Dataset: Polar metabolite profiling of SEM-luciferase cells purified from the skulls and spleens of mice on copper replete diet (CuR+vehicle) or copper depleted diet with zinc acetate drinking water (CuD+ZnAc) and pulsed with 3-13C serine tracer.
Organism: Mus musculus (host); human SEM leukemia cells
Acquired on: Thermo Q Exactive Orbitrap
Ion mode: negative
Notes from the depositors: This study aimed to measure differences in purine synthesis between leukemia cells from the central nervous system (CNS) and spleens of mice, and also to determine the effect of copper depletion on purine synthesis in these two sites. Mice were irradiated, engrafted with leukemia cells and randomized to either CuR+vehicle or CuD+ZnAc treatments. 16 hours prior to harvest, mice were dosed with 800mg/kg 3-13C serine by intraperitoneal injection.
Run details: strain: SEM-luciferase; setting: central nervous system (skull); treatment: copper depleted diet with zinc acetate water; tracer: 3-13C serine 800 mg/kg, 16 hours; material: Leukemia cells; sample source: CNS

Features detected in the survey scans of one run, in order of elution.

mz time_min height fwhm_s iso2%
78.959 12.75 1.1e6 7 -
138.969 12.75 4.1e5 23 -
197.997 12.75 3.7e5 24 -
532.970 12.75 3.6e5 7 -
154.004 12.75 2.2e5 12 -
353.038 12.75 1.8e5 15 -
204.034 12.77 5.7e5 14 -
361.043 12.77 4.6e5 19 -
220.506 12.77 2.7e5 16 -
515.091 12.77 2.5e5 21 -
318.893 12.77 2.1e5 28 -
207.031 12.77 1.9e5 29 -
229.036 12.77 1.9e5 35 -
565.951 12.77 1.9e5 12 -
463.988 12.77 1.7e5 16 -
601.011 12.77 1.6e5 13 -
123.999 12.79 4.0e6 21 -
579.030 12.79 3.3e6 13 7
409.045 12.79 9.0e5 20 -
248.024 12.79 8.0e5 15 -
408.049 12.79 2.8e5 12 -
237.008 12.79 1.4e5 9 -
451.075 12.81 3.4e5 30 -
289.011 12.83 2.1e5 10 -
232.925 12.83 1.9e5 36 -
130.040 12.83 1.4e5 93 -
134.048 12.85 4.2e6 17 -
285.026 12.89 2.9e5 26 -
185.010 12.89 2.4e5 28 -
245.031 12.91 2.2e6 15 5
159.030 12.91 5.5e5 98 -
303.037 12.91 4.9e5 24 -
349.043 12.91 4.4e5 22 -
375.039 12.91 1.6e5 37 -
96.970 12.93 3.4e6 27 -
231.015 12.93 3.6e5 20 -
139.004 12.93 2.7e5 37 -
191.029 12.93 2.1e5 12 -
111.009 12.95 3.7e6 94 -
143.977 12.95 3.0e5 15 -
305.063 12.95 1.9e5 15 -
327.182 12.95 1.5e5 44 -
112.988 12.97 7.3e5 21 -
187.967 12.97 4.9e5 16 -
231.052 12.97 3.0e5 19 -
125.900 12.97 2.5e5 22 -
533.080 12.99 2.0e5 47 -
175.033 12.99 1.8e5 6 -
227.021 13.02 2.3e5 22 -
276.988 13.02 1.6e5 94 -
208.987 13.02 1.6e5 12 -
142.999 13.04 1.2e6 32 -
187.025 13.04 2.9e5 49 -
215.998 13.04 2.9e5 16 -
219.015 13.04 2.9e5 26 -
124.988 13.06 4.0e5 15 -
226.030 13.08 3.7e6 13 -
125.900 13.08 2.5e5 15 -
175.017 13.08 2.0e5 44 -
301.021 13.08 1.8e5 20 -
591.086 13.08 1.4e5 15 -
475.050 13.10 4.0e5 13 -
205.036 13.10 1.9e5 76 -
313.005 13.12 5.6e5 55 -
197.996 13.12 2.9e5 29 -
265.021 13.14 2.8e5 42 -
215.057 13.14 1.5e5 79 -
123.999 13.16 3.4e6 23 -
391.034 13.16 5.1e5 43 -
311.881 13.16 1.9e5 39 -
154.051 13.16 1.8e5 28 -
390.037 13.16 1.6e5 39 -
312.009 13.16 1.6e5 61 -
247.047 13.16 1.5e5 72 -
80.965 13.20 1.7e6 45 -
101.025 13.22 4.4e6 12 -
117.020 13.22 1.6e6 19 -
105.020 13.22 1.5e6 36 -
370.957 13.22 1.8e5 16 -
299.881 13.22 1.5e5 39 -
158.010 13.22 1.4e5 48 -
367.053 13.24 5.4e5 40 -
365.038 13.26 2.2e5 16 -
373.024 13.26 1.6e5 19 -
101.025 13.28 4.2e6 6 -
297.884 13.28 5.0e5 72 -
177.030 13.28 4.1e5 92 -
112.988 13.30 7.0e5 22 -
153.991 13.30 1.8e5 55 -
129.031 13.32 6.1e5 62 -
175.019 13.32 1.8e5 37 -
313.879 13.32 1.5e5 36 -
295.886 13.34 6.4e5 48 -
288.951 13.34 1.5e5 37 -
231.948 13.36 4.2e5 20 -
233.945 13.36 1.7e5 18 -
254.016 13.38 3.5e5 27 -
226.997 13.38 2.5e5 22 -
146.018 13.38 1.8e5 39 -
125.901 13.40 2.9e5 27 -
